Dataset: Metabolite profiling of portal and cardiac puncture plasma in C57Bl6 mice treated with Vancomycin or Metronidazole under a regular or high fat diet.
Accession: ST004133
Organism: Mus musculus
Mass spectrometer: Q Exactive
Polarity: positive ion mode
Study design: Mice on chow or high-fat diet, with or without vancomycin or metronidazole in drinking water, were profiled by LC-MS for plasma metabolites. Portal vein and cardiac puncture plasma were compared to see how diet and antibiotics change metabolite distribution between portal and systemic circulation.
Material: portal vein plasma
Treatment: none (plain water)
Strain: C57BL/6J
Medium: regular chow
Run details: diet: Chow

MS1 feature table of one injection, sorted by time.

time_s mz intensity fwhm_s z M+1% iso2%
260 177.042 5.3e5 28 - - -
260 719.052 3.5e5 30 - - -
260 714.058 2.1e5 28 - - -
260 166.085 1.9e5 7 - - -
260 179.039 5.0e5 29 - - -
261 338.047 1.6e6 30 - - -
261 158.044 7.0e5 11 - - -
261 550.402 2.7e5 9 - - -
262 285.045 5.7e5 29 - - -
262 210.061 6.9e5 8 1 8 -
262 127.111 5.5e5 13 - - -
262 118.086 3.6e5 6 - - -
262 463.841 3.2e5 10 - - -
262 222.147 2.6e5 6 - - -
262 712.061 2.2e5 27 - - -
262 170.032 2.1e5 9 - - -
263 173.066 2.6e6 3 - - -
263 285.081 1.1e6 10 1 10 5
263 170.038 7.8e5 9 - - -
263 492.361 5.1e5 10 2 59 -
263 434.319 4.3e5 9 2 51 -
263 521.382 4.0e5 10 2 59 -
263 463.340 6.0e5 10 1 17 -
263 552.057 2.1e5 26 - - -
263 113.034 1.9e5 8 - - -
264 150.091 2.3e5 5 - - -
264 253.163 6.6e5 7 - - -
265 153.040 1.8e6 9 - - -
265 130.060 1.0e6 8 - - -
265 270.189 2.9e5 6 1 13 -
265 302.069 4.8e5 9 - - -
265 263.101 2.4e5 11 - - -
265 553.056 2.1e5 18 - - -
265 102.066 7.4e5 1 - - -
266 328.230 4.1e5 8 1 18 -
267 311.204 2.2e5 7 1 17 -
267 262.036 2.9e5 4 - - -
268 121.071 1.3e6 5 1 2 -
268 102.066 1.3e6 5 - - -
268 474.203 4.0e5 4 1 28 -
269 93.036 2.3e6 5 - - -
269 386.272 3.0e5 10 - - -
269 444.314 1.9e5 9 - - -
269 274.120 3.6e5 6 - - -
269 214.154 3.0e5 4 - - -
271 74.096 2.6e6 19 - - -
271 239.116 3.8e5 3 1 16 -
271 376.121 1.9e5 9 1 20 -
271 302.068 6.1e5 10 1 7 -
271 543.896 2.3e5 8 - - -
271 550.626 2.4e5 3 1 41 -
272 543.395 3.8e5 9 1 27 -
272 572.414 2.4e5 10 1 23 -
272 74.096 2.7e6 2 - - -
272 139.049 2.2e6 6 - - -
272 514.374 5.4e5 10 2 61 -
272 188.091 1.8e5 11 - - -
273 74.096 2.5e6 2 - - -
273 485.854 2.6e5 10 - - -
275 162.075 3.4e5 12 - - -
275 427.311 2.2e5 8 2 55 -
275 130.049 2.0e6 5 - - -
275 176.054 1.2e6 7 1 6 -
275 485.353 4.8e5 10 - - -
275 456.332 4.1e5 9 - - -
275 148.060 3.1e5 9 - - -
275 233.040 2.3e5 8 - - -
275 134.044 4.9e5 6 - - -
275 146.979 2.3e5 17 - - -
276 214.084 2.4e5 8 - - -
276 456.833 2.2e5 8 - - -
276 220.018 8.1e5 8 - - -
276 172.059 6.6e5 9 1 10 -
277 190.070 2.8e6 9 1 8 -
277 130.049 2.1e6 2 - - -
277 275.068 4.4e5 6 - - -
277 144.981 3.6e5 20 - - -
277 211.070 1.9e5 6 - - -
277 163.059 3.8e5 12 1 9 -
277 222.015 2.7e5 8 - - -
277 203.051 1.9e5 10 - - -
277 228.106 2.6e5 8 - - -
277 515.312 2.4e5 3 1 30 -
277 130.158 2.5e6 15 1 10 -
277 180.086 7.6e5 10 - - -
277 145.049 5.5e5 12 - - -
277 137.045 5.5e5 9 - - -
278 171.185 2.1e5 19 - - -
278 139.122 1.8e5 13 - - -
278 304.297 1.7e6 7 - - -
278 332.328 1.1e6 6 1 22 -
278 83.060 7.5e5 13 - - -
278 285.088 6.8e5 7 - - -
278 140.106 5.2e5 12 - - -
278 276.072 3.5e5 7 - - -
278 210.096 3.3e5 9 - - -
278 118.049 2.7e5 5 - - -
278 97.028 2.5e5 11 - - -
278 127.038 4.6e5 11 - - -
278 706.145 2.4e5 5 1 37 20
278 594.428 2.1e5 6 2 66 -
279 261.088 4.4e5 23 - - -
279 262.072 3.7e5 9 1 11 -
279 261.129 2.1e5 10 - - -
279 305.301 3.6e5 8 - - -
279 122.096 2.5e5 9 - - -
279 130.158 2.7e6 3 - - -
279 102.127 8.2e5 13 - - -
279 262.178 4.8e5 14 - - -
279 248.093 3.8e5 2 1 13 -
279 228.267 2.2e5 7 1 14 -
280 186.221 3.7e5 7 1 16 -
280 496.270 2.3e6 3 1 29 -
280 80.020 5.6e5 1 - - -
280 536.262 3.2e5 3 1 31 -
280 385.271 2.3e5 3 - - -
280 339.287 2.2e5 2 - - -
280 517.327 1.4e6 3 1 34 -
280 198.042 4.5e5 2 - - -
280 184.026 3.7e5 2 - - -
280 539.281 2.7e5 3 - - -
280 214.037 1.8e5 2 - - -
281 462.264 1.6e6 2 1 32 -
281 500.301 1.3e6 2 1 30 -
281 482.291 9.6e5 3 1 41 4
281 226.036 7.6e5 2 1 6 -
281 154.016 2.8e5 2 - - -
281 208.026 1.9e5 2 - - -
281 168.031 2.9e6 2 - - -
281 282.277 5.9e5 2 1 19 -
281 478.259 2.7e5 2 1 29 -
281 240.150 2.4e5 4 - - -
281 532.310 1.1e6 3 - - -
281 337.271 2.2e5 3 - - -
282 538.277 8.4e5 4 - - -
282 561.352 9.2e5 3 - - -
282 240.179 6.4e5 5 - - -
283 163.059 8.5e5 1 - - -
283 139.053 6.2e5 1 - - -
283 536.386 5.0e5 2 - - -
283 259.073 1.8e6 3 - - -
284 322.140 1.4e6 2 - - -
284 235.127 7.4e5 1 - - -
284 250.109 8.9e5 2 - - -
284 160.061 5.0e5 3 - - -
284 160.003 3.3e5 2 - - -
284 640.247 8.5e5 3 - - -
284 295.166 4.7e5 2 - - -
284 160.062 9.4e5 3 - - -
285 218.047 1.4e6 5 - - -
285 226.127 4.8e5 4 - - -
285 239.147 2.8e6 11 - - -
286 533.353 4.1e5 2 - - -
286 533.322 1.9e6 4 - - -
286 83.015 8.5e5 5 - - -
286 160.121 4.4e5 7 - - -
287 160.064 8.6e5 2 - - -
287 534.324 9.2e5 3 - - -
287 139.053 4.8e5 4 - - -
287 408.354 4.7e5 3 - - -
287 168.064 4.2e5 1 - - -
288 157.027 2.0e6 5 - - -
288 462.264 1.2e6 3 - - -
288 256.173 1.0e6 3 - - -
288 163.132 2.6e5 2 - - -
288 498.284 9.2e5 3 - - -
288 640.249 8.8e5 4 - - -
288 160.004 3.0e5 3 - - -
289 101.003 1.6e6 9 - - -
290 430.298 3.8e5 3 - - -
291 640.261 7.4e5 4 - - -
291 383.113 6.6e5 1 - - -
292 366.099 1.2e6 9 - - -
293 408.357 3.4e5 2 - - -
293 151.060 2.8e5 3 - - -
293 138.042 1.7e6 5 - - -
293 160.062 6.0e5 5 - - -
293 335.003 2.5e5 2 - - -
294 387.065 8.5e5 2 - - -
294 391.099 7.6e5 4 - - -
294 383.113 5.0e5 3 - - -
294 273.082 6.5e5 4 - - -
294 139.049 2.3e5 6 - - -
295 163.059 1.8e6 13 - - -
295 640.264 4.3e5 3 - - -
295 160.063 3.9e5 3 - - -
295 386.143 3.9e5 5 - - -
296 271.090 1.6e6 7 - - -
296 290.073 3.2e5 2 - - -
296 146.052 3.8e5 4 - - -
297 200.100 4.8e5 3 - - -
297 500.358 1.7e5 3 - - -
297 144.065 3.9e5 7 - - -
297 137.050 3.5e5 2 - - -
297 168.064 2.6e5 2 - - -
297 609.431 3.3e5 3 - - -
298 81.025 2.0e6 1 - - -
298 199.099 1.8e6 10 - - -
298 538.278 1.4e6 4 1 35 -
298 272.094 3.4e5 1 - - -
299 162.075 9.7e5 10 - - -
299 342.137 5.3e5 3 - - -
299 160.065 2.0e5 2 - - -
299 244.077 1.1e6 5 - - -
299 365.103 3.8e5 2 - - -
299 219.025 3.6e5 2 - - -
299 609.932 2.6e5 2 - - -
299 81.025 1.7e6 1 - - -
299 410.048 2.6e5 2 - - -
299 97.028 1.6e6 6 - - -
299 109.028 5.4e5 4 - - -
299 101.003 3.8e5 2 - - -
299 169.027 3.5e5 2 - - -
300 154.049 2.6e6 4 1 5 -
300 127.038 1.9e6 8 1 5 -
300 136.038 1.2e6 3 - - -
300 651.529 7.3e5 3 1 41 -
300 344.080 6.8e5 3 - - -
300 360.147 6.6e5 2 - - -
300 126.021 3.4e5 2 - - -
300 177.065 3.2e5 2 - - -
300 325.110 2.8e5 2 - - -
300 492.213 2.2e5 3 - - -
300 186.075 2.2e5 2 - - -
300 205.056 3.1e5 3 - - -
300 625.514 1.4e6 4 1 47 -
301 580.412 4.3e5 4 - - -
301 204.085 2.7e5 3 - - -
301 623.498 3.8e5 3 1 46 -
301 613.514 2.7e5 3 1 25 -
301 583.320 1.8e5 3 - - -
302 227.149 6.4e5 5 - - -
302 532.366 2.3e5 3 - - -
303 480.275 1.3e6 3 1 30 -
303 580.914 2.7e5 3 2 43 -
303 499.288 1.9e5 3 - - -
303 517.299 1.9e5 2 - - -
303 551.392 6.2e5 5 - - -
303 534.326 5.1e5 3 - - -
303 689.485 2.2e5 3 - - -
303 630.548 8.2e5 3 1 20 -
303 597.483 2.9e5 2 - - -
304 244.153 3.5e5 5 - - -
304 601.515 1.5e6 3 1 39 -
304 551.894 3.3e5 6 2 59 -
305 660.465 4.2e5 7 1 34 -
305 151.096 8.6e5 70 - - -
305 522.371 5.6e5 6 2 52 -
305 474.324 3.8e5 6 1 32 -
305 466.172 2.7e5 3 - - -
305 262.163 2.6e5 5 - - -
306 152.056 7.5e5 5 - - -
306 301.137 3.5e5 5 - - -
306 100.075 2.2e5 7 - - -
306 575.499 2.7e6 3 - - -
306 631.946 4.6e5 7 2 48 -
306 493.350 4.3e5 8 - - -
307 268.102 3.9e5 5 - - -
307 660.967 3.3e5 6 - - -
307 168.122 2.0e5 67 - - -
307 576.502 1.1e6 3 - - -
307 202.052 2.6e5 5 - - -
307 577.513 4.1e5 3 1 48 -
307 80.020 2.1e6 2 - - -
307 631.445 6.1e5 7 - - -
307 602.926 4.9e5 7 2 43 -
307 416.282 4.2e5 7 - - -
308 172.096 5.8e5 8 - - -
308 493.851 2.9e5 9 - - -
308 226.127 3.5e5 5 - - -
308 74.096 2.0e6 6 - - -
308 602.425 9.3e5 7 - - -
308 190.106 4.3e5 7 - - -
308 347.064 1.8e5 2 - - -
309 390.102 1.9e5 4 - - -
309 391.098 7.7e5 4 1 14 -
309 711.498 2.9e5 6 1 40 -
309 100.111 2.4e5 28 - - -
310 80.020 1.8e6 1 - - -
310 204.055 6.9e5 5 1 20 -
310 307.024 4.2e5 5 - - -
310 219.025 3.6e5 5 - - -
310 85.039 2.2e5 27 - - -
310 301.203 2.9e5 8 - - -
310 80.020 1.7e6 3 - - -
311 263.072 7.9e5 10 1 12 -
311 464.329 2.7e5 6 2 61 -
311 712.000 2.6e5 6 - - -
311 159.027 2.0e5 15 - - -
311 534.049 1.8e5 4 - - -
311 300.199 2.4e6 8 - - -
311 283.173 1.0e6 7 - - -
311 573.404 8.2e5 8 2 71 -
311 298.112 1.4e6 9 1 13 -
311 166.071 5.3e5 5 - - -
311 682.477 4.8e5 8 2 85 -
311 320.094 4.6e5 6 - - -
311 239.147 1.4e6 26 - - -
311 544.886 4.2e5 8 - - -
312 328.230 3.5e5 8 - - -
312 74.096 2.4e6 4 - - -
312 80.020 1.3e6 2 - - -
312 116.070 1.8e5 6 - - -
312 240.151 1.8e5 17 - - -
313 83.060 1.1e6 22 - - -
313 235.091 3.0e5 7 - - -
313 280.148 1.1e6 7 - - -
313 358.241 3.0e5 7 1 24 -
313 514.369 1.9e5 3 - - -
313 544.384 6.1e5 8 1 29 -
313 256.174 6.0e5 23 - - -
313 533.714 1.8e5 5 - - -
313 653.458 6.4e5 8 2 73 -
314 103.050 3.7e5 8 - - -
314 435.308 1.8e5 6 2 60 -
314 505.386 2.3e5 3 - - -
315 80.020 1.2e6 2 - - -
315 284.204 3.7e5 22 - - -
315 114.091 3.5e5 9 - - -
315 130.158 1.1e6 23 - - -
315 240.179 3.9e5 63 - - -
315 238.092 3.4e5 5 1 17 -
315 734.013 2.4e5 6 - - -
315 260.073 9.5e5 11 - - -
315 223.987 2.5e5 30 - - -
315 514.702 1.9e5 3 - - -
315 273.046 8.2e5 8 1 12 9
315 140.999 4.2e5 74 - - -
316 178.089 5.8e5 5 1 9 -
316 733.511 2.7e5 6 - - -
316 624.437 7.6e5 7 2 69 -
316 576.391 2.0e5 5 1 30 -
317 495.020 2.1e5 7 3 87 -
317 158.026 1.2e6 54 - - -
317 80.020 1.1e6 2 - - -
317 515.363 3.6e5 8 2 58 -
318 173.077 2.2e5 20 - - -
318 257.111 3.5e5 5 1 17 -
318 81.025 3.1e5 4 - - -
318 366.099 2.4e5 2 - - -
318 342.137 1.8e5 1 - - -
318 595.417 6.6e5 8 - - -
318 704.992 3.2e5 7 2 47 -
319 83.060 8.5e5 1 - - -
319 704.490 4.3e5 8 - - -
319 595.919 4.1e5 8 2 42 -
319 486.342 2.3e5 11 - - -
320 529.043 2.7e5 8 3 62 -
320 277.087 6.4e5 7 - - -
320 80.020 1.0e6 4 - - -
320 550.625 8.2e5 5 1 40 10
320 518.350 2.4e5 6 - - -
321 233.061 9.0e5 8 1 9 -
321 566.396 5.2e5 8 2 59 -
321 522.594 2.2e5 4 1 41 -
321 83.060 8.5e5 9 - - -
322 196.153 3.4e5 24 - - -
322 211.043 3.1e5 11 1 6 -
322 675.470 5.9e5 8 2 73 -
324 190.049 1.2e6 3 1 12 -
324 366.099 3.4e5 4 - - -
324 527.400 2.4e5 4 1 25 -
324 646.450 5.2e5 8 1 35 -
324 130.049 2.8e5 9 - - -
324 180.086 1.9e5 7 - - -
324 342.137 1.9e5 2 - - -
324 755.523 1.9e5 7 - - -
324 114.065 1.8e5 5 - - -
324 220.062 5.8e5 7 - - -
324 244.060 5.5e5 6 - - -
324 81.025 2.1e5 6 - - -
324 74.096 2.7e6 1 - - -
324 509.696 2.9e5 8 3 94 -
324 222.078 2.8e5 9 - - -
325 646.952 4.3e5 7 1 13 -
325 162.075 3.5e5 3 - - -
325 460.308 2.7e5 6 - - -
325 364.118 2.2e5 2 - - -
325 267.135 2.4e5 8 - - -
325 457.321 2.1e5 5 2 59 -
325 490.348 2.4e5 8 - - -
326 120.011 2.3e5 5 - - -
326 490.683 2.0e5 7 - - -
326 223.964 2.0e5 4 - - -
326 144.008 1.9e5 4 - - -
327 203.978 2.7e5 5 - - -
327 183.112 6.0e5 5 1 10 -
327 203.034 3.2e5 4 - - -
327 537.376 2.9e5 9 1 36 -
327 219.009 3.2e5 5 - - -
327 727.005 2.7e5 8 2 53 -
327 80.024 1.7e6 2 - - -
327 130.158 1.1e6 16 - - -
327 617.429 4.9e5 8 2 67 -
327 226.109 2.0e5 6 - - -
328 205.067 2.3e6 10 - - -
328 155.053 1.1e6 3 - - -
328 543.718 2.5e5 6 - - -
328 260.051 2.3e5 5 1 14 7
328 465.166 2.7e5 4 1 19 -
